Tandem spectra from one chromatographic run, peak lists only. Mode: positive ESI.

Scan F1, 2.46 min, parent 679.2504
strong (>30%): 337.105 365.137 366.137
medium (5-30%): 365.078 367.140 631.378
weak (<5%): 338.098 339.106 366.082 586.240

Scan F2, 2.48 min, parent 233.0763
strong (>30%): 233.078
medium (5-30%): 105.031
weak (<5%): 112.989 119.035 125.089 188.919 199.102 204.012 209.066 215.019

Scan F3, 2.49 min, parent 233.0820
strong (>30%): 233.079
medium (5-30%): 105.036 197.013 209.066 215.024
weak (<5%): 106.040 148.975 203.016 208.012 218.072

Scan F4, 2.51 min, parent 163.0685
strong (>30%): 105.033
medium (5-30%): 80.918 89.059 97.991 105.013 114.940 133.994 135.047

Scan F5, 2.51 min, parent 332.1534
strong (>30%): 149.059
medium (5-30%): 105.034 150.062 315.049
weak (<5%): 123.114 227.202 277.934 282.080 299.914 303.820

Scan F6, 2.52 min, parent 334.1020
strong (>30%): 149.060
medium (5-30%): 105.034 150.062
weak (<5%): 163.979 197.017 228.905 247.879 253.046 314.862 316.146

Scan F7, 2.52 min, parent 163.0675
strong (>30%): 105.033
medium (5-30%): 77.041 122.095 145.064

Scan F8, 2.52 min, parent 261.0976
strong (>30%): 102.094 111.046 116.030 154.927 166.162 167.008 172.989 188.032 215.021

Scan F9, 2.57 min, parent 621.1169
strong (>30%): 337.105
medium (5-30%): 285.026 338.109
weak (<5%): 339.114 358.984 376.994 471.278 515.651 539.995 558.638

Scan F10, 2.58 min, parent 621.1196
strong (>30%): 337.103
medium (5-30%): 156.009 182.970 184.038 197.008 287.024 315.828 334.095 338.105 571.003

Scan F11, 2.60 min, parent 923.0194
strong (>30%): 677.976 789.991 923.015
medium (5-30%): 247.931 250.910 321.926 543.967 565.961 678.966 791.014

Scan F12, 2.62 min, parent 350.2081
strong (>30%): 243.144 350.209
medium (5-30%): 145.050 163.074 164.988 202.108 203.112 216.125 263.163 326.042

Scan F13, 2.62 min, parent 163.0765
strong (>30%): 105.032 163.075
medium (5-30%): 105.004 117.068 139.981 145.025
weak (<5%): 153.953

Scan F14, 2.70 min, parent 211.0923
strong (>30%): 105.034 149.060
medium (5-30%): 106.039 125.057 150.066 182.045 187.115 187.997 193.154 197.014

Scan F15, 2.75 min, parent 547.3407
strong (>30%): 337.105
medium (5-30%): 233.077 338.106 526.504 526.991
weak (<5%): 187.118 209.146 285.062 388.989 422.958

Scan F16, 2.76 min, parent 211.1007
strong (>30%): 105.033 149.058
medium (5-30%): 106.037 140.956 150.062 173.907 177.016 187.119 188.060 197.016

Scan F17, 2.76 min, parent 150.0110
strong (>30%): 105.034
medium (5-30%): 88.013 106.039 107.931 118.979 132.001 150.012

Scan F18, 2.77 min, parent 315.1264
strong (>30%): 149.059
medium (5-30%): 105.034 150.063

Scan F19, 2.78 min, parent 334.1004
strong (>30%): 149.059
medium (5-30%): 105.033 150.063 334.101
weak (<5%): 186.078 209.074 215.025 268.057 270.884 279.908

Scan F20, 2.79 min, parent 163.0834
strong (>30%): 105.032
medium (5-30%): 84.958 89.059 139.982 145.015

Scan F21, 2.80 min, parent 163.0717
strong (>30%): 163.075
medium (5-30%): 105.034 138.975 139.983
weak (<5%): 84.951 95.050 106.036 107.068 125.953

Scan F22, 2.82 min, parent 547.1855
strong (>30%): 337.106
medium (5-30%): 203.034 229.097 233.084 234.052 242.999 338.109 398.969 510.785 526.987

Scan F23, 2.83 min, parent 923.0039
strong (>30%): 677.980 789.993 923.011
medium (5-30%): 229.926 247.934 319.934 321.925 565.963 675.984 790.991

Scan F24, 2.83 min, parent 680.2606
strong (>30%): 337.104 365.135
medium (5-30%): 366.140 367.138 376.860
weak (<5%): 338.101 339.113 365.193 367.046 544.301

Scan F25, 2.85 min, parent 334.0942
strong (>30%): 149.060
medium (5-30%): 105.036 150.061 310.972
weak (<5%): 141.160 197.010 218.035 255.939 294.902 305.087

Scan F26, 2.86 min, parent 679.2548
strong (>30%): 337.107 365.136
medium (5-30%): 338.112 366.141
weak (<5%): 337.147 468.944 563.662 593.937 633.613 648.602

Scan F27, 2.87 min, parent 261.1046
strong (>30%): 95.084 126.971 159.045 166.983 179.001 184.963 200.924 220.053 247.047 250.072

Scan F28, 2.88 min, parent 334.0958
strong (>30%): 149.059
medium (5-30%): 105.033 150.064 334.099
weak (<5%): 95.050 109.027 214.976 265.951 284.079 310.947

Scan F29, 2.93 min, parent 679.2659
strong (>30%): 337.103 365.135
medium (5-30%): 338.106 366.140 367.145
weak (<5%): 339.108 544.883

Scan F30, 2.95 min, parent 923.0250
strong (>30%): 677.975 789.994 923.012
medium (5-30%): 247.933 250.914 321.925 451.962 453.944 565.963 790.999

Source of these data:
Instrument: maXis
Sample: run type: blank
Data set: Danone fermentation study
MassIVE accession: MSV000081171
